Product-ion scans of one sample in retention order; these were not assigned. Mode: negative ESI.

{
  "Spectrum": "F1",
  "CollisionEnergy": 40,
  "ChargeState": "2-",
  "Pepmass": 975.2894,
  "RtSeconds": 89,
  "msms": [[213.704, 47], [213.724, 90], [213.743, 100], [213.765, 39], [213.793, 25], [300.965, 60], [301.015, 67], [710.416, 23], [1009.650, 19], [1642.426, 21]]
}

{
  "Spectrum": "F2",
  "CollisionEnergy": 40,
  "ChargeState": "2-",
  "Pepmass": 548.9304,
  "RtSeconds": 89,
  "msms": [[87.008, 5], [89.023, 19], [101.023, 13], [113.023, 11], [161.046, 4], [179.056, 16], [213.511, 26], [221.067, 15], [301.000, 7], [503.163, 100]]
}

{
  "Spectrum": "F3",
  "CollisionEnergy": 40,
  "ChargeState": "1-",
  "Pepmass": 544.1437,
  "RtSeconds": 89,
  "msms": [[62.079, 22], [90.868, 22], [141.933, 22], [163.942, 23], [202.073, 33], [300.981, 72], [336.263, 24], [451.924, 25], [506.178, 82], [544.141, 100]]
}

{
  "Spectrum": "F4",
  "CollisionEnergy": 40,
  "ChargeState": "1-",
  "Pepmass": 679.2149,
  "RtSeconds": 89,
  "msms": [[75.923, 29], [89.035, 66], [132.041, 40], [209.987, 26], [300.969, 92], [301.013, 100]]
}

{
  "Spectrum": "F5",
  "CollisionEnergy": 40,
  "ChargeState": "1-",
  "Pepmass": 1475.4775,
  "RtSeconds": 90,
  "msms": [[179.054, 14], [233.009, 8], [300.975, 58], [301.018, 28], [335.293, 11], [374.987, 9], [710.626, 25], [950.535, 9], [1475.481, 100]]
}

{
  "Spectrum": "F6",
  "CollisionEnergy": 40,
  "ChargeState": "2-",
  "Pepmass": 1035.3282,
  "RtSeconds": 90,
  "msms": [[277.627, 17], [300.987, 100], [709.717, 32], [1146.267, 17], [1345.675, 17]]
}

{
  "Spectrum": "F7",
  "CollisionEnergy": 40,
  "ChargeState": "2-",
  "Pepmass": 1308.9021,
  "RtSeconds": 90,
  "msms": [[221.523, 23], [221.543, 40], [300.916, 18], [300.981, 100], [301.043, 49], [1073.250, 24]]
}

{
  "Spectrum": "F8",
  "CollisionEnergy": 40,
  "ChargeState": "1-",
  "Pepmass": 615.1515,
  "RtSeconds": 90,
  "msms": [[74.950, 6], [78.958, 51], [110.976, 22], [110.985, 60], [177.168, 8], [214.174, 8], [214.208, 100], [300.988, 33], [544.365, 7], [561.636, 8]]
}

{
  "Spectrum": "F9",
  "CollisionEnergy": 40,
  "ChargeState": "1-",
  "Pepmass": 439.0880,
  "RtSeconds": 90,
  "msms": [[78.958, 28], [96.960, 41], [96.969, 100], [213.920, 3], [213.947, 4], [439.086, 7]]
}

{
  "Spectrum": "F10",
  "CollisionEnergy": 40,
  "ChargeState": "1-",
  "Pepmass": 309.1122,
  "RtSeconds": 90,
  "msms": [[59.013, 4], [64.969, 3], [71.049, 9], [87.056, 3], [99.044, 2], [146.081, 84], [217.119, 21], [300.970, 7], [301.013, 7], [309.113, 100]]
}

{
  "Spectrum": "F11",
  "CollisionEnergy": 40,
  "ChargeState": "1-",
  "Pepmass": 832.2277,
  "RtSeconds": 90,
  "msms": [[87.888, 27], [205.049, 26], [211.953, 30], [300.952, 32], [301.005, 100], [328.061, 37], [413.139, 33], [494.477, 27], [734.829, 42]]
}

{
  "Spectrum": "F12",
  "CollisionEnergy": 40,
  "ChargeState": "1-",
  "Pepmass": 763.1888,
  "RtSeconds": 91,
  "msms": [[53.078, 5], [78.958, 69], [96.960, 78], [96.969, 100], [117.054, 5], [208.140, 5], [300.970, 16], [301.020, 14], [425.335, 5], [465.265, 5]]
}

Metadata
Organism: Triticum aestivum
Acquired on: Thermo Q Exactive HF-X Orbitrap
Extract: 80% methanol
Material: grain
Strain: Zhengmai 7698
Method: negative polarity, C18
Run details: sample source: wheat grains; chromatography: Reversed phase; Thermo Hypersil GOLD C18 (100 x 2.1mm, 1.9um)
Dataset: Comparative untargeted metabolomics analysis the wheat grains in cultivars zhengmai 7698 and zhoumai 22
